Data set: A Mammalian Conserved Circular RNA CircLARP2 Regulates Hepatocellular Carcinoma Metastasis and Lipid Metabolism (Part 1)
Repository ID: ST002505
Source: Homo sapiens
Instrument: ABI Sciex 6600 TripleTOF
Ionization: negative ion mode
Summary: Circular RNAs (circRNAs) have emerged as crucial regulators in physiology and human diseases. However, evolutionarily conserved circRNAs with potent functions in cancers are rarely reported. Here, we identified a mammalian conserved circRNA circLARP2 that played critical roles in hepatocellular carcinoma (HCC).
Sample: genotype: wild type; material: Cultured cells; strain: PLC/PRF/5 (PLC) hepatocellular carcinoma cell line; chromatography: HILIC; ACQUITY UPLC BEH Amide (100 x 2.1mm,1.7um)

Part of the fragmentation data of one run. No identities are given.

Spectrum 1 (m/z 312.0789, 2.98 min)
m/e,I
91.060,6
92.021,6
107.034,6
108.017,13
119.036,19
119.044,6
133.013,19
147.034,6
148.044,13
150.044,100
160.044,6
162.039,13
176.093,6
191.036,13
250.065,6
257.918,6

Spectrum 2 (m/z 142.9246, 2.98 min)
m/e,I
43.000,100
43.003,100

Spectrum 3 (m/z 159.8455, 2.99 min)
m/e,I
41.996,4
41.998,9
59.024,4
71.025,13
97.003,100
99.929,4
100.929,4
114.032,56
116.930,9
117.926,4

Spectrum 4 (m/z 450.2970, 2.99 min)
m/e,I
65.014,11
67.032,6
78.962,23
92.024,11
94.037,6
119.033,100
134.046,6
144.030,6
162.032,6
168.041,6
196.037,6
224.074,11
253.210,23
318.887,6
340.149,6
340.170,6

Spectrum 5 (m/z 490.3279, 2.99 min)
m/e,I
78.960,24
168.041,16
195.962,8
224.063,40
253.219,8
258.910,8
265.263,16
401.241,8
450.257,8
450.298,40
451.316,16
473.040,8
490.324,100

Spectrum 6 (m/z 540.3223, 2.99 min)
m/e,I
177.034,6
253.201,6
303.228,25
331.260,6
331.275,6
366.160,6
478.296,12
478.317,12
490.327,100
522.121,6
528.304,12

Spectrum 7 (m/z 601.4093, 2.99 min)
m/e,I
94.920,12
224.065,12
255.233,12
279.235,24
308.021,12
327.221,12
327.239,12
329.230,12
329.247,12
480.314,24
490.318,24
504.306,24
504.325,12
552.296,24
554.302,24
583.107,24
601.401,100

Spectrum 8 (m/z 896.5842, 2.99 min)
m/e,I
552.296,1
566.286,1
601.312,1
601.384,3
601.419,1
601.439,1
602.398,3
858.578,1
858.606,3
860.576,6
860.604,9
861.611,1
896.588,100

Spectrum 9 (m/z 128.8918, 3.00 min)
m/e,I
59.014,100
59.018,25
80.964,25

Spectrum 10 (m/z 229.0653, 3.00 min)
m/e,I
46.998,100
79.950,25
123.049,25

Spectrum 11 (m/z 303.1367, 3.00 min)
m/e,I
42.999,25
46.994,50
58.033,25
72.941,25
74.025,25
116.067,25
128.041,25
128.070,25
130.086,100
142.062,25
148.039,25
158.062,25
169.132,50
172.042,25
174.068,25
211.143,50
222.966,25
241.120,25
241.136,25
261.132,25

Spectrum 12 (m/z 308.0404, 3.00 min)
m/e,I
43.002,100
130.093,100
140.041,50
142.921,50
148.039,50
160.971,100
163.994,50
169.124,50
186.051,50
222.971,50
290.023,50

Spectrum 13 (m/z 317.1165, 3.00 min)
m/e,I
41.998,67
59.014,33
74.024,100
97.035,33
97.069,67
109.039,67
111.054,67
116.924,33
138.091,33
150.085,33
150.099,33
178.086,33
179.119,33
189.101,33
194.903,33
207.107,67
227.070,33
242.908,33
271.126,33

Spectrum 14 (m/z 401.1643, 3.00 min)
m/e,I
40.018,3
58.032,5
99.059,13
137.010,3
141.065,3
143.047,20
177.028,3
191.085,3
214.056,17
215.059,3
256.302,3
257.113,100
258.101,3
258.119,3
337.124,3
383.009,3

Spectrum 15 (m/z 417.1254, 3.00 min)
m/e,I
99.053,4
101.005,8
112.014,4
141.015,4
142.060,4
142.067,4
143.042,4
186.060,8
214.052,8
230.059,16
257.113,67
287.059,20
303.084,4
399.116,4
417.120,100

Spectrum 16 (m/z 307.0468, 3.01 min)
m/e,I
91.056,100
98.027,50

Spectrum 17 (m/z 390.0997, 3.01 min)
m/e,I
75.005,25
101.005,25
204.065,25
230.055,50
272.075,100
288.067,100
288.078,50
302.072,50
302.089,25
330.061,50
330.079,75
390.100,100

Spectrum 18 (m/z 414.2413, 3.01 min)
m/e,I
75.009,50
130.085,50
134.044,100
134.050,100
204.063,50
230.053,50
230.063,50
241.064,50
272.071,100
302.075,50
318.250,50
319.233,100
330.071,50
336.250,100
368.241,50
380.245,100
380.261,100
390.100,100

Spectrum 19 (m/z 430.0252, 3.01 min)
m/e,I
101.004,60
142.065,20
143.070,20
168.043,20
186.058,60
198.953,40
224.937,20
224.949,20
230.046,40
230.055,20
230.066,40
282.962,20
319.243,20
393.993,40
394.012,40
394.026,20
412.008,100

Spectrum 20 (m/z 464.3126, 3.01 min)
m/e,I
78.961,68
135.040,8
140.021,16
152.998,8
168.039,33
168.048,8
185.054,8
194.131,8
195.972,8
196.038,100
197.969,8
224.063,69
230.063,8
239.245,33
267.264,8
271.140,8
335.053,8
375.214,16
375.236,41

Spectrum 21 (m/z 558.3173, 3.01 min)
m/e,I
224.061,3
242.075,4
281.246,100
282.249,6
283.267,13
506.321,58
507.323,3
508.334,26
508.362,6

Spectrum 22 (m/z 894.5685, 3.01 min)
m/e,I
281.246,40
305.240,20
355.251,20
506.327,100
530.305,80
858.586,100
858.618,20
859.570,20

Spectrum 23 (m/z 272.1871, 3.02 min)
m/e,I
94.041,50
94.929,50
162.046,100
164.059,50
209.155,100
226.176,50

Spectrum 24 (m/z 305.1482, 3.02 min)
m/e,I
42.996,50
127.018,50
137.043,100
202.123,50
305.147,50

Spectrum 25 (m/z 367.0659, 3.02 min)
m/e,I
59.013,33
74.025,67
78.034,33
95.016,33
124.036,33
154.050,33
192.065,33
198.037,67
241.066,100
285.143,33
288.079,67
297.145,33
331.076,33

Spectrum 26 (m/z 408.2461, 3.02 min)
m/e,I
59.014,50
78.957,50
142.973,50
196.031,50
408.246,100

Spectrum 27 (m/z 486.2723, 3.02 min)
m/e,I
195.970,25
408.232,25
436.276,100
436.297,50
452.269,25

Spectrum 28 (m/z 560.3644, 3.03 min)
m/e,I
282.249,33
283.258,100
284.264,33
305.243,33
335.305,33
436.270,33
502.304,33
508.324,100
508.340,33
508.359,33
510.332,33
524.034,33
560.356,67

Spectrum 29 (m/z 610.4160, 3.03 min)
m/e,I
301.065,50
302.072,25
326.162,25
335.300,50
435.249,25
508.331,25
560.353,25
560.373,25
610.419,100

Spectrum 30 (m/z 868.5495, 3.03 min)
m/e,I
326.152,6
610.401,6
610.429,6
832.539,11
832.559,17
868.546,100

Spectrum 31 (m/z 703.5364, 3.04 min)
m/e,I
255.231,33
279.230,100
285.245,33
329.227,33
329.248,33
357.264,33
357.280,67
462.307,33
480.304,67
504.287,67
554.325,33

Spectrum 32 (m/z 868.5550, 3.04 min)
m/e,I
92.931,25
255.226,25
703.488,25
703.525,100
703.555,100
704.539,25
832.535,50
832.563,50

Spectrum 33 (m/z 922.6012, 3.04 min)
m/e,I
862.576,3
862.626,5
862.646,2
868.554,2
882.753,2
885.553,100
886.481,2
886.544,12
886.632,2
904.566,3
922.591,12

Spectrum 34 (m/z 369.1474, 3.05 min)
m/e,I
110.070,50
152.033,50
154.057,50
174.046,50
198.037,100
241.068,50
320.256,50
364.251,100

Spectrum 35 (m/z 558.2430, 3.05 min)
m/e,I
224.067,12
242.070,6
255.230,35
256.233,6
257.237,12
281.251,51
282.249,12
283.265,50
303.226,6
307.254,24
307.272,12
327.925,6
335.289,6
478.286,6
480.313,52
482.296,6
498.250,6
500.275,18
506.324,100
507.311,6
508.340,67
522.227,6
522.269,6
532.326,12

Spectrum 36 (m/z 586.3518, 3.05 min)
m/e,I
92.928,13
198.951,13
224.074,13
242.073,13
255.233,13
281.244,40
281.256,54
283.262,40
309.280,27
311.295,27
311.305,13
329.250,27
480.298,13
480.323,13
506.308,67
507.314,13
508.305,13
508.327,100
508.359,40
509.338,13
526.300,13
528.294,13
528.320,13
534.335,40
534.354,54
535.342,13
536.347,27
536.377,27

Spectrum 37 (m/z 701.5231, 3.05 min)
m/e,I
94.920,17
283.262,17
309.275,17
311.275,17
311.295,17
506.314,17
508.334,17
534.351,34
535.342,17
536.360,34
586.247,17
701.521,100

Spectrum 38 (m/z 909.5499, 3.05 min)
m/e,I
701.495,22
701.525,33
909.551,100

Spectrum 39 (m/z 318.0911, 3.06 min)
m/e,I
74.024,67
111.063,100
116.053,67
142.065,100
183.092,33
183.103,33
240.126,33
272.110,33

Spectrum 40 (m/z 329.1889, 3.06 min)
m/e,I
41.997,50
59.012,50
72.013,100
87.971,50
89.968,50
147.051,50
148.047,50
154.948,50
165.076,50
175.058,50
177.075,50
181.063,50
224.937,50
257.920,100
257.938,50

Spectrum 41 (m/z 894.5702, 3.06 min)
m/e,I
858.594,7
859.591,3
876.543,2
882.728,4
882.765,2
883.546,11
884.536,3
885.544,100
886.497,2
886.535,8
888.783,2
894.565,40

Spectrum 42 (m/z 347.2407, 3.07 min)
m/e,I
43.002,100
59.014,50
88.037,100
91.056,100
121.036,50
150.030,50
164.050,50
171.098,50
175.054,50
329.921,50
347.237,100

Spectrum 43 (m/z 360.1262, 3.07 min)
m/e,I
72.988,100
73.000,50
149.025,100
151.039,100
152.046,100
152.052,50
158.059,100
190.067,50
211.135,50
225.051,50
253.096,100
254.089,100
268.097,50
270.065,50
273.103,100
298.056,50
298.078,100
347.245,50

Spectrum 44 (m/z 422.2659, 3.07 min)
m/e,I
134.047,25
140.009,25
151.037,25
152.047,25
196.035,50
196.042,50
254.082,25
273.099,25
422.262,100

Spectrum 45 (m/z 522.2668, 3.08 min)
m/e,I
196.037,19
224.061,9
224.069,9
295.244,9
297.232,9
297.271,19
412.219,9
436.270,19
436.296,9
462.289,83
462.325,9
463.287,9
464.303,100
465.303,9
477.328,9
490.262,9
520.238,9
520.306,9
520.379,9

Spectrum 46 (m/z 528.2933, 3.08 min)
m/e,I
78.961,4
168.043,9
205.185,4
224.067,13
242.075,13
253.210,100
254.217,4
259.242,9
297.273,9
303.209,8
303.233,52
308.028,4
331.265,21
436.282,4
462.283,9
462.307,9
464.306,17
478.283,75
479.282,4
479.304,4
522.240,4
522.337,4
528.298,17

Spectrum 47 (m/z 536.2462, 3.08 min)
m/e,I
253.212,100
259.251,10
281.244,51
303.226,41
304.242,20
309.282,10
331.257,20
462.286,10
464.312,10
478.240,10
478.283,51
492.289,10
528.288,20
536.247,31

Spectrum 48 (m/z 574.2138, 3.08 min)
m/e,I
281.239,100
281.249,33
303.231,33
331.252,33
462.283,33
478.280,67
500.265,100
500.287,33
536.224,33
538.223,33
538.243,33

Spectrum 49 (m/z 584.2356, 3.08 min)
m/e,I
152.998,16
255.974,16
306.253,16
307.257,16
309.275,66
327.234,49
329.227,16
329.247,33
387.192,16
524.259,33
524.301,33
526.278,16
532.333,33
534.354,100
534.390,16
584.231,16

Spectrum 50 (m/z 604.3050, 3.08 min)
m/e,I
108.904,18
167.022,18
224.067,36
283.253,18
309.282,18
327.224,55
329.240,73
329.247,55
454.333,18
524.288,36
526.288,18
530.302,18
532.307,18
534.332,18
534.364,55
552.302,73
553.290,18
554.319,100

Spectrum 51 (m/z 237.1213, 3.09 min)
m/e,I
41.014,25
59.015,25
66.034,75
165.065,25
195.111,100
